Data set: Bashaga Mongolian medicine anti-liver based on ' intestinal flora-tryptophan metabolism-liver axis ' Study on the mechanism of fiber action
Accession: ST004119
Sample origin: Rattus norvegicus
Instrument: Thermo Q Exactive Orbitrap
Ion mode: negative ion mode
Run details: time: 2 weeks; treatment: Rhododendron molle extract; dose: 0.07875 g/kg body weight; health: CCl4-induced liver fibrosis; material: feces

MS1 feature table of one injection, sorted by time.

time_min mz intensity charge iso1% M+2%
0.09 326.8464 1.0e5 - - -
0.23 307.8558 2.3e5 - - -
0.23 152.8939 4.0e4 - - -
0.38 125.8719 3.7e5 - - -
0.56 222.8736 3.0e5 - - -
0.56 249.8924 8.8e4 - - -
0.56 228.8663 3.6e4 - - -
0.56 368.7727 3.4e4 - - -
0.59 152.8939 5.9e4 - - -
0.59 246.8950 4.9e4 - - -
0.59 349.7740 4.7e4 - - -
0.59 393.7953 3.5e4 - - -
0.67 247.8922 1.6e5 - - -
0.70 253.8886 2.8e4 - - -
0.81 116.9231 4.4e4 - - -
0.81 245.9040 3.6e4 - - -
0.85 244.8966 5.5e4 - - -
0.85 237.8390 2.9e4 - - -
0.88 320.8862 1.2e5 - - -
0.92 286.8965 1.2e5 - - -
0.92 310.8572 2.9e4 - - -
0.95 226.8692 1.5e5 - - -
0.95 324.8458 9.7e4 - - -
1.03 103.9189 2.2e5 - - -
1.03 152.8940 5.6e4 - - -
1.06 190.9277 4.4e5 - - -
1.06 195.8545 3.8e5 - - -
1.06 207.9180 1.8e5 - - -
1.06 102.9474 1.5e5 - - -
1.06 163.9278 1.3e5 - - -
1.06 201.8471 9.6e4 - - -
1.06 337.8765 5.4e4 - - -
1.10 197.8514 4.9e5 - - -
1.10 241.8986 3.2e5 - - -
1.10 214.8794 2.8e5 - - -
1.10 170.8323 2.2e5 - - -
1.10 187.8601 1.8e5 - - -
1.10 168.8353 1.4e5 - - -
1.10 247.8989 1.1e5 - - -
1.10 172.8292 1.0e5 - - -
1.10 174.8279 7.2e4 - - -
1.13 230.9084 3.2e5 1 24 -
1.13 184.9025 2.9e5 - - -
1.13 292.8962 2.8e5 - - -
1.13 294.8927 1.8e5 - - -
1.13 224.9083 1.7e5 - - -
1.13 338.8887 1.6e5 - - -
1.13 168.8860 1.5e5 - - -
1.13 265.8773 1.2e5 - - -
1.13 231.9158 1.0e5 - - -
1.13 167.9360 9.3e4 - - -
1.13 185.9030 8.0e4 - - -
1.13 323.8985 7.8e4 - - -
1.13 156.9073 7.7e4 - - -
1.13 317.9170 7.6e4 - - -
1.13 216.8762 7.4e4 - - -
1.13 166.9316 7.0e4 - - -
1.13 120.9535 6.9e4 - - -
1.17 389.8862 5.5e5 1 30 28
1.17 148.9486 5.3e5 1 12 54
1.17 359.9452 5.2e5 - - -
1.17 322.9165 4.3e5 - - -
1.17 360.9414 4.1e5 - - -
1.17 278.9149 3.8e5 - - -
1.17 321.8980 3.4e5 - - -
1.17 234.9347 3.3e5 1 21 -
1.17 164.9339 3.1e5 - - -
1.17 131.9832 2.9e5 - - -
1.17 316.8939 2.7e5 - - -
1.17 299.8842 2.4e5 - - -
1.17 276.9137 2.4e5 - - -
1.17 266.9247 2.3e5 - - -
1.17 503.8667 2.3e5 - - -
1.17 294.8797 2.2e5 - - -
1.17 310.9338 2.2e5 - - -
1.17 405.8638 2.0e5 - - -
1.17 307.9240 1.9e5 - - -
1.17 314.8609 1.8e5 - - -
1.17 293.9040 1.8e5 - - -
1.17 428.8412 1.7e5 - - -
1.17 414.8615 1.6e5 - - -
1.17 197.8890 1.5e5 - - -
1.17 136.9389 1.4e5 - - -
1.17 131.9776 1.4e5 - - -
1.17 435.8840 1.4e5 - - -
1.17 361.8913 1.4e5 - - -
1.17 323.9292 1.3e5 - - -
1.17 280.9124 1.2e5 - - -
1.17 296.8770 1.1e5 - - -
1.17 308.9052 8.8e4 - - -
1.17 256.9637 8.7e4 - - -
1.17 310.8941 7.7e4 - - -
1.17 260.9180 3.2e4 - - -
1.20 164.9629 3.5e5 - - -
1.20 344.8890 3.4e5 - - -
1.20 293.9439 3.3e5 - - -
1.20 458.8694 2.8e5 1 41 -
1.20 476.9202 2.7e5 - - -
1.20 278.9073 2.3e5 - - -
1.20 270.9432 2.3e5 - - -
1.20 147.9726 2.1e5 - - -
1.20 165.9388 2.0e5 - - -
1.20 216.9684 2.0e5 - - -
1.20 434.8659 2.0e5 - - -
1.20 332.9381 1.9e5 - - -
1.20 454.9268 1.6e5 - - -
1.20 443.9091 1.5e5 - - -
1.20 292.9295 1.4e5 - - -
1.20 318.8917 1.4e5 - - -
1.20 228.9690 1.3e5 - - -
1.20 311.8701 1.0e5 - - -
1.20 303.9118 9.8e4 - - -
1.20 178.9480 9.1e4 - - -
1.20 321.8612 8.5e4 - - -
1.20 153.8989 8.2e4 - - -
1.20 264.9630 7.2e4 - - -
1.20 286.9207 5.5e4 - - -
1.20 312.9030 3.9e4 - - -
1.20 247.9107 3.5e4 - - -
1.24 136.8905 2.9e5 - - -
1.24 156.9618 2.7e5 - - -
1.24 470.9037 2.0e5 - - -
1.24 113.9249 1.3e5 - - -
1.24 126.8797 1.1e5 - - -
1.24 170.8699 8.4e4 - - -
1.24 427.9328 8.0e4 - - -
1.24 186.9727 5.9e4 - - -
1.24 273.9107 5.9e4 - - -
1.24 266.8852 5.2e4 - - -
1.24 142.9826 5.0e4 - - -
1.27 173.9253 5.5e5 - - -
1.27 340.9461 5.5e5 - - -
1.27 197.9017 4.9e5 - - -
1.27 225.8969 4.8e5 - - -
1.27 100.9323 4.2e5 - - -
1.27 116.9196 3.9e5 - - -
1.27 129.9351 3.9e5 - - -
1.27 356.9231 3.4e5 - - -
1.27 492.8952 2.7e5 - - -
1.27 227.8940 1.9e5 - - -
1.27 457.8737 1.8e5 - - -
1.27 622.8511 1.8e5 - - -
1.27 342.9434 1.7e5 - - -
1.27 180.8988 1.5e5 - - -
1.27 232.9229 1.4e5 - - -
1.27 252.8907 1.2e5 - - -
1.27 276.0686 1.2e5 - - -
1.27 117.9178 1.0e5 - - -
1.27 133.9224 9.9e4 - - -
1.27 125.8978 7.7e4 - - -
1.27 291.0288 7.5e4 - - -
1.27 412.8775 6.4e4 - - -
1.27 145.9225 4.0e4 - - -
1.31 362.9409 5.1e5 - - -
1.31 410.8641 4.3e5 - - -
1.31 248.9602 4.3e5 - - -
1.31 411.8794 4.2e5 - - -
1.31 508.8699 3.0e5 1 27 -
1.31 395.9047 2.8e5 - - -
1.31 327.9174 2.6e5 - - -
1.31 427.8540 2.6e5 - - -
1.31 343.8923 2.0e5 - - -
1.31 524.8454 1.7e5 - - -
1.31 258.9165 1.7e5 - - -
1.31 342.8776 1.6e5 - - -
1.31 259.9296 1.3e5 - - -
1.31 213.0851 1.1e5 - - -
1.31 379.9307 1.0e5 - - -
1.31 443.8296 8.6e4 - - -
1.31 145.0972 8.1e4 - - -
1.31 336.8522 7.8e4 - - -
1.31 526.8425 7.2e4 - - -
1.31 472.8315 6.9e4 - - -
1.31 265.9500 6.9e4 - - -
1.31 352.8269 5.6e4 - - -
1.31 387.8728 4.7e4 - - -
1.34 190.9277 4.7e5 - - -
1.34 145.9487 2.2e5 - - -
1.34 154.0612 1.8e5 - - -
1.34 359.8681 5.9e4 - - -
1.38 162.9390 2.6e5 - - -
1.38 209.1402 7.7e4 - - -
1.38 307.1510 6.0e4 - - -
1.38 217.8794 5.3e4 - - -
1.42 239.9028 2.3e5 - - -
1.42 183.9124 1.8e5 - - -
1.42 228.9597 1.1e5 - - -
1.42 256.9551 9.7e4 - - -
1.42 201.9055 8.4e4 - - -
1.42 154.9463 6.8e4 - - -
1.45 260.0346 5.0e5 - - -
1.45 241.0115 4.9e5 - - -
1.45 118.0497 3.8e5 - - -
1.45 289.1405 3.1e5 - - -
1.45 145.0608 2.4e5 - - -
1.45 214.0479 1.9e5 - - -
1.45 119.9458 1.7e5 - - -
1.45 317.1465 1.4e5 - - -
1.45 355.1181 1.3e5 - - -
1.45 181.8966 1.3e5 - - -
1.45 229.8739 1.1e5 - - -
1.45 390.1519 9.4e4 - - -
1.45 181.9166 8.3e4 - - -
1.45 321.0873 7.7e4 - - -
1.45 166.9233 7.6e4 - - -
1.45 194.9052 6.4e4 - - -
1.45 325.1073 4.7e4 - - -
1.49 193.8148 5.7e5 - - -
1.49 273.0380 5.2e5 1 10 -
1.49 306.9989 4.3e5 - - -
1.49 168.0268 3.8e5 - - -
1.49 207.8360 3.5e5 - - -
1.49 205.8390 3.3e5 - - -
1.49 204.0038 3.3e5 - - -
1.49 315.0808 3.0e5 - - -
1.49 219.9690 2.7e5 - - -
1.49 125.8720 2.5e5 - - -
1.49 231.0230 2.5e5 - - -
1.49 272.9078 2.3e5 - - -
1.49 196.8106 2.0e5 - - -
1.49 127.8690 1.8e5 - - -
1.49 203.9912 1.8e5 - - -
1.49 158.8457 1.5e5 - - -
1.49 164.9263 1.5e5 - - -
1.49 381.1086 1.3e5 - - -
1.49 241.7930 1.1e5 - - -
1.49 209.8332 1.1e5 - - -
1.49 163.8459 1.1e5 - - -
1.49 203.7984 1.0e5 - - -
1.49 179.8409 9.8e4 - - -
1.49 206.0008 9.0e4 - - -
1.49 159.8590 8.5e4 - - -
1.49 221.9660 7.9e4 - - -
1.49 156.8942 5.6e4 - - -
1.49 988.2986 5.2e4 - - -
1.49 172.8668 4.2e4 - - -
1.49 318.0152 4.0e4 - - -
1.52 243.0177 4.3e5 - - -
1.52 245.9706 3.8e5 - - -
1.52 346.0103 3.6e5 - - -
1.52 270.9107 3.5e5 - - -
1.52 278.9812 3.2e5 - - -
1.52 259.9990 3.1e5 - - -
1.52 331.0457 2.7e5 - - -
1.52 270.9589 2.5e5 - - -
1.52 246.9881 2.1e5 - - -
1.52 183.9698 2.1e5 - - -
1.52 237.9383 2.1e5 - - -
1.52 217.9306 1.9e5 - - -
1.52 317.0567 1.8e5 - - -
1.52 469.0514 1.8e5 - - -
1.52 102.0547 1.8e5 - - -
1.52 256.0495 1.7e5 - - -
1.52 288.9525 1.6e5 - - -
1.52 232.0464 1.4e5 - - -
1.52 243.9358 1.3e5 - - -
1.52 308.8843 1.1e5 - - -
1.52 162.0762 1.1e5 - - -
1.52 143.0339 1.1e5 - - -
1.52 196.0279 1.1e5 - - -
1.52 182.0119 1.0e5 - - -
1.52 245.9327 1.0e5 - - -
1.52 306.8873 9.9e4 - - -
1.52 239.9380 9.4e4 - - -
1.52 265.9952 8.7e4 - - -
1.52 188.0136 8.6e4 - - -
1.52 231.0106 8.4e4 - - -
1.52 161.8488 8.2e4 - - -
1.52 190.9434 7.9e4 - - -
1.52 167.9962 7.5e4 - - -
1.52 201.9802 7.5e4 - - -
1.52 313.9497 7.4e4 - - -
1.52 233.9459 5.7e4 - - -
1.52 255.0291 5.7e4 - - -
1.52 315.9800 4.9e4 - - -
1.52 272.9744 4.6e4 - - -
1.52 286.0601 4.5e4 - - -
1.52 333.0591 3.8e4 - - -
1.52 280.1038 3.3e4 - - -
1.56 315.0140 5.0e5 1 11 -
1.56 213.0069 4.3e5 - - -
1.56 225.0070 3.3e5 - - -
1.56 245.0429 3.3e5 - - -
1.56 193.0346 3.0e5 - - -
1.56 231.0175 2.9e5 - - -
1.56 229.9978 2.4e5 - - -
1.56 135.8936 2.4e5 - - -
1.56 182.9960 2.0e5 - - -
1.56 185.0117 1.9e5 - - -
1.56 225.0610 1.6e5 - - -
1.56 210.0071 1.5e5 - - -
1.56 212.0126 1.3e5 - - -
1.56 359.0882 1.2e5 - - -
1.56 296.9246 1.0e5 - - -
1.56 299.9607 1.0e5 - - -
1.56 242.0513 1.0e5 - - -
1.56 347.0182 9.4e4 - - -
1.56 171.9096 9.0e4 - - -
1.56 240.0181 8.8e4 - - -
1.56 379.0205 8.6e4 - - -
1.56 273.1456 8.6e4 - - -
1.56 259.0659 7.7e4 - - -
1.56 446.1782 7.7e4 - - -
1.56 188.0015 7.5e4 - - -
1.56 323.9783 7.0e4 - - -
1.56 259.0128 6.9e4 - - -
1.56 222.9913 6.7e4 - - -
1.56 261.9785 6.5e4 - - -
1.56 180.0327 6.3e4 - - -
1.56 321.9627 6.3e4 - - -
1.56 181.0708 5.5e4 - - -
1.56 240.0545 5.4e4 - - -
1.56 223.0024 5.4e4 - - -
1.56 463.2044 5.2e4 - - -
1.56 243.0620 5.2e4 - - -
1.56 297.9695 5.2e4 - - -
1.56 200.9723 4.7e4 - - -
1.56 303.9522 4.6e4 - - -
1.56 209.0231 4.2e4 - - -
1.56 272.0451 4.0e4 - - -
1.59 170.9959 4.7e5 - - -
1.59 141.8669 3.5e5 - - -
1.59 113.0231 3.2e5 - - -
1.59 195.0503 2.4e5 - - -
1.59 143.8640 2.4e5 - - -
1.59 152.9948 2.2e5 - - -
1.59 131.0338 2.2e5 - - -
1.59 274.0133 1.4e5 - - -
1.59 324.0936 1.4e5 - - -
1.59 199.0274 1.4e5 - - -
1.59 211.0007 1.4e5 - - -
1.59 178.0713 1.3e5 - - -
1.59 277.9730 1.1e5 - - -
1.59 262.9609 1.1e5 - - -
1.59 343.1235 1.0e5 - - -
1.59 221.0773 1.0e5 - - -
1.59 195.0073 9.8e4 - - -
1.59 253.0135 9.5e4 - - -
1.59 201.9199 9.4e4 - - -
1.59 242.0752 9.1e4 - - -
1.59 187.0185 9.1e4 - - -
1.59 304.0461 9.0e4 - - -
1.59 248.9707 8.4e4 - - -
1.59 258.9781 8.3e4 - - -
1.59 356.1463 8.1e4 - - -
1.59 267.0296 8.0e4 - - -
1.59 221.0234 7.9e4 - - -
1.59 209.0660 7.9e4 - - -
1.59 301.9266 7.6e4 - - -
1.59 231.9675 7.4e4 - - -
1.59 164.0377 7.3e4 - - -
1.59 186.8552 7.2e4 - - -
1.59 148.9088 6.7e4 - - -
1.59 304.9234 6.5e4 - - -
1.59 297.9323 6.0e4 - - -
1.59 212.0229 5.6e4 - - -
1.59 116.9229 5.1e4 - - -
1.59 178.8832 4.9e4 - - -
1.59 275.1249 4.9e4 - - -
1.59 264.9612 4.8e4 - - -
1.59 175.0240 4.8e4 - - -
1.59 321.1303 4.6e4 - - -
1.59 235.0027 4.6e4 - - -
1.59 293.0093 4.5e4 - - -
1.59 253.0499 4.5e4 - - -
1.59 187.0716 4.3e4 - - -
1.59 330.1306 4.1e4 - - -
1.59 316.0706 3.3e4 - - -
1.63 224.8264 5.4e5 - - -
1.63 222.8294 5.3e5 - - -
1.63 187.8602 3.9e5 - - -
1.63 311.8841 3.8e5 - - -
1.63 237.9333 3.8e5 - - -
1.63 309.8870 3.7e5 - - -
1.63 149.0445 3.6e5 - - -
1.63 380.9242 3.5e5 - - -
1.63 247.9623 2.7e5 - - -
1.63 189.8572 2.4e5 - - -
1.63 277.9043 2.4e5 - - -
1.63 173.0923 2.0e5 - - -
1.63 237.0184 1.6e5 - - -
1.63 239.9305 1.5e5 - - -
1.63 179.0011 1.4e5 - - -
1.63 271.9150 1.3e5 - - -
1.63 313.8809 1.2e5 - - -
1.63 171.9456 1.2e5 - - -
1.63 204.0870 1.1e5 - - -
1.63 136.9087 8.8e4 - - -
1.63 262.9989 8.2e4 - - -
1.63 171.8333 6.7e4 - - -
1.63 157.0357 5.3e4 - - -
1.63 283.9391 5.0e4 - - -
1.63 159.8777 4.8e4 - - -
1.63 400.1470 4.8e4 - - -
1.63 237.0611 4.0e4 - - -
1.63 265.0142 3.2e4 - - -
1.67 498.1149 5.2e5 - - -
1.67 188.9967 3.7e5 - - -
1.67 139.0059 3.4e5 - - -
1.67 382.9212 3.4e5 - - -
